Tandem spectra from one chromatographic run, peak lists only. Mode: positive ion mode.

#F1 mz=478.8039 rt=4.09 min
Mid (5-25%): m/z 69.036 83.052 100.055 122.070 125.065 129.060 131.076 144.084 166.098 173.088 175.104
High (25-60%): m/z 87.047 99.048 111.048 155.077 177.120
Top (60-100%): m/z 89.063 133.091

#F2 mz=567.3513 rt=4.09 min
Mid (5-25%): m/z 87.047 99.047 111.048 113.064 131.075 134.095 137.065 155.077 175.103 195.130 199.105 239.159 243.132 287.161 331.188
High (25-60%): m/z 177.120
Top (60-100%): m/z 89.063 133.091

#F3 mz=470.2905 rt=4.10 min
Mid (5-25%): m/z 69.036 73.032 83.052 100.055 102.072 122.070 124.086 125.064 129.060 131.076 144.084 155.077
High (25-60%): m/z 87.047 99.048 111.048 177.120
Top (60-100%): m/z 89.063 133.091

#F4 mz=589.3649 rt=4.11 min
Mid (5-25%): m/z 87.047 95.053 111.048 113.064 131.075 134.095 137.065 155.077 195.131 199.104 239.159 243.132 283.186 287.161 331.188
High (25-60%): m/z 177.120
Top (60-100%): m/z 89.063 133.091

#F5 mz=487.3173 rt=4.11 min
Mid (5-25%): m/z 69.036 83.052 100.055 111.048 122.070 125.065 129.059 131.076 137.065 144.084 173.088 175.103
High (25-60%): m/z 87.047 99.048 155.076 177.120
Top (60-100%): m/z 89.063 133.091

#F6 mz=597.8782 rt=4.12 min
Mid (5-25%): m/z 87.047 111.048 131.075 134.095 137.065 155.077 175.104 195.131 199.105 239.159 243.133 283.186 287.160 327.214 331.189
High (25-60%): m/z 177.119
Top (60-100%): m/z 89.063 133.091

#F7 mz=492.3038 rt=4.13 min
Mid (5-25%): m/z 69.036 83.052 100.055 125.065 129.060 131.076 134.095 144.084 166.098 199.104
High (25-60%): m/z 87.047 99.048 111.048 122.070 155.077 177.119
Top (60-100%): m/z 89.063 133.091

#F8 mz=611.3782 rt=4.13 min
Mid (5-25%): m/z 87.047 95.053 111.048 113.064 131.075 134.095 137.065 155.077 195.131 199.104 239.159 243.132 287.160 331.188 608.340
High (25-60%): m/z 177.119
Top (60-100%): m/z 89.063 133.091

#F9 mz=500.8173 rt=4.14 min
Mid (5-25%): m/z 69.036 100.055 111.048 122.070 125.064 129.060 131.075 134.095 144.084 166.098 173.088 175.103
High (25-60%): m/z 87.047 99.048 155.077 177.119
Top (60-100%): m/z 89.063 133.091

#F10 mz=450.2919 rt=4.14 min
Low (0-5%): m/z 58.044 111.077 113.064 155.106
Mid (5-25%): m/z 80.058 87.047 90.066 99.047 102.072 111.047 124.086 134.094 146.100 155.077 177.119
High (25-60%): m/z 73.031
Top (60-100%): m/z 89.063 133.091

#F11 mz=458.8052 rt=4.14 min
Low (0-5%): m/z 90.067 111.076 131.076 144.083 175.104
Mid (5-25%): m/z 73.031 80.057 87.048 102.072 111.049 124.086 134.094 146.099 155.076 155.106
High (25-60%): m/z 177.119
Top (60-100%): m/z 89.063 133.091

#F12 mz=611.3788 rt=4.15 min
Mid (5-25%): m/z 87.047 111.048 113.064 131.076 134.095 137.065 155.077 175.104 195.131 199.105 239.159 243.132 283.186 287.160 331.189
High (25-60%): m/z 177.120
Top (60-100%): m/z 89.063 133.091

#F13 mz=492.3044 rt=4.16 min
Mid (5-25%): m/z 73.031 83.052 99.048 100.055 102.072 111.048 122.070 124.086 129.060 131.075 134.094 144.084 155.077 155.106
High (25-60%): m/z 87.047 177.119
Top (60-100%): m/z 89.063 133.091

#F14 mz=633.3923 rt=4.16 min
Mid (5-25%): m/z 87.047 111.048 113.064 131.075 134.095 137.065 155.077 175.104 195.131 199.105 239.159 243.133 287.161 331.188 630.353
High (25-60%): m/z 177.120
Top (60-100%): m/z 89.063 133.091

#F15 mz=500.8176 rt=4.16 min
Mid (5-25%): m/z 83.053 113.063 122.070 129.060 131.075 144.085 147.043 148.044 160.052 161.052 248.044
High (25-60%): m/z 87.047 99.048 111.048 155.077 177.119
Top (60-100%): m/z 89.063 133.091

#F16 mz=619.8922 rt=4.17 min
Mid (5-25%): m/z 87.048 111.048 131.075 134.095 137.065 155.077 175.104 195.130 199.104 239.158 243.132 283.186 287.160 327.214 371.242
High (25-60%): m/z 177.119
Top (60-100%): m/z 89.063 133.091

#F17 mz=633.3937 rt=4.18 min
Mid (5-25%): m/z 87.047 111.048 113.064 131.076 134.095 137.065 155.077 175.104 195.131 199.105 239.159 243.133 283.187 287.161 331.189
High (25-60%): m/z 177.120
Top (60-100%): m/z 89.063 133.091

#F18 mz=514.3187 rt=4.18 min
Mid (5-25%): m/z 69.037 83.052 100.055 102.072 111.049 125.065 129.060 131.076 134.095 144.084 155.076 166.098
High (25-60%): m/z 87.047 99.048 122.070 177.120
Top (60-100%): m/z 89.063 133.092

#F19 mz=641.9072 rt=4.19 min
Mid (5-25%): m/z 87.047 111.049 131.076 134.095 137.066 155.077 175.104 195.131 199.105 239.159 243.133 283.187 287.161 327.214 331.188
High (25-60%): m/z 89.063 177.120
Top (60-100%): m/z 133.091

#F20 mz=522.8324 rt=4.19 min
Mid (5-25%): m/z 83.053 99.048 100.056 111.048 122.070 129.060 131.076 134.095 144.084 155.077 166.098 173.088 175.104 221.148
High (25-60%): m/z 87.047 177.120
Top (60-100%): m/z 89.063 133.091

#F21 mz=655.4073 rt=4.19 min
Mid (5-25%): m/z 87.047 111.049 113.064 131.076 134.095 137.066 155.077 175.104 195.131 199.105 239.159 243.133 287.161 331.189 652.369
High (25-60%): m/z 177.120
Top (60-100%): m/z 89.063 133.091

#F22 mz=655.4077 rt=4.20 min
Mid (5-25%): m/z 87.048 111.048 113.064 131.076 134.095 137.065 155.077 175.104 195.131 199.105 239.159 243.133 287.161 331.189 375.217
High (25-60%): m/z 177.120
Top (60-100%): m/z 89.063 133.091

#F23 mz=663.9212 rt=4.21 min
Mid (5-25%): m/z 87.048 111.048 131.076 134.095 137.066 155.077 175.104 195.131 199.105 239.159 243.133 283.187 287.161 327.215 331.189
High (25-60%): m/z 89.063 177.120
Top (60-100%): m/z 133.092

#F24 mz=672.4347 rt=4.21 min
Mid (5-25%): m/z 87.047 111.048 131.076 137.065 155.077 175.104 195.131 199.105 221.148 239.159 243.133 283.187 287.161 327.215 331.189
High (25-60%): m/z 89.063 177.120
Top (60-100%): m/z 133.091

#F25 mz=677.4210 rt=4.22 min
Mid (5-25%): m/z 87.048 111.048 113.064 131.076 134.095 137.065 155.077 175.104 199.105 243.133 287.161 331.189 375.216 674.382 674.884
High (25-60%): m/z 89.063 177.120
Top (60-100%): m/z 133.092

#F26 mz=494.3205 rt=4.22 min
Low (0-5%): m/z 107.076 113.065 131.075
Mid (5-25%): m/z 73.031 80.058 87.048 90.066 99.047 111.049 124.086 134.095 146.100 155.077 155.106
High (25-60%): m/z 102.072 177.120
Top (60-100%): m/z 89.063 133.091

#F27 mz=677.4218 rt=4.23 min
Mid (5-25%): m/z 87.048 111.049 113.065 131.076 134.095 137.065 155.077 175.104 199.105 239.159 243.133 283.187 287.161 331.189 375.217
High (25-60%): m/z 177.120
Top (60-100%): m/z 89.063 133.092

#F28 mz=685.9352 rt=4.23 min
Mid (5-25%): m/z 87.047 111.048 131.076 134.095 137.066 155.077 175.104 195.131 199.105 239.159 243.133 283.187 287.161 327.215 331.189
High (25-60%): m/z 89.063 177.120
Top (60-100%): m/z 133.092

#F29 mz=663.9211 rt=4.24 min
Mid (5-25%): m/z 87.047 111.049 131.076 134.095 137.065 155.077 175.104 195.131 221.147 239.159 243.133 283.187 287.161 327.216 371.243
High (25-60%): m/z 177.120
Top (60-100%): m/z 89.063 133.091

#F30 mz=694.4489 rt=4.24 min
Mid (5-25%): m/z 87.048 111.048 131.076 137.065 155.077 175.104 199.105 221.148 239.159 243.133 283.187 287.161 327.215 331.189 375.216
High (25-60%): m/z 89.063 177.120
Top (60-100%): m/z 133.092

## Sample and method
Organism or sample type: Leptospira
MS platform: maXis
Run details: extract: 10 mL culture volume extracted; medium: EMJH; method: C18 RP-UHPLC, maXis Impact, positive mode
